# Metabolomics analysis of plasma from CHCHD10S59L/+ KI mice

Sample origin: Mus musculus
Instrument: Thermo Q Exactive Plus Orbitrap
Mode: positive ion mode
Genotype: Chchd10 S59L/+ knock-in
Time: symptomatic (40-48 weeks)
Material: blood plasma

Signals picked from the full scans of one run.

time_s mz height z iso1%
142 249.088 4.5e5 - -
142 219.077 1.0e6 1 10
142 328.234 4.4e5 - -
142 454.068 1.3e6 1 23
142 237.088 1.1e6 - -
142 152.057 5.9e5 - -
142 241.082 4.2e5 - -
142 228.124 3.1e5 - -
143 271.202 1.1e6 - -
143 280.096 8.4e5 1 20
143 267.132 7.1e5 - -
143 417.222 4.9e5 - -
143 232.119 3.7e5 - -
143 470.224 3.5e5 - -
143 120.081 3.3e5 - -
143 169.123 3.1e5 - -
143 301.206 4.0e5 - -
144 165.028 8.9e5 - -
144 271.050 3.0e5 - -
144 165.011 1.9e6 - -
144 165.047 9.9e5 - -
144 429.222 8.6e5 - -
144 468.228 8.4e5 - -
144 115.054 7.4e5 - -
144 314.197 5.6e5 - -
144 222.069 5.0e5 - -
144 284.179 4.6e5 - -
144 295.166 4.0e5 - -
144 208.071 1.5e6 - -
144 264.109 6.9e5 - -
144 288.077 3.4e5 - -
144 168.039 7.6e5 - -
144 114.092 7.3e5 - -
144 138.995 7.3e5 - -
144 317.137 5.0e5 - -
144 190.050 4.4e5 - -
144 276.109 4.4e5 - -
144 138.011 3.9e5 - -
144 430.128 3.8e5 - -
144 263.074 3.5e5 - -
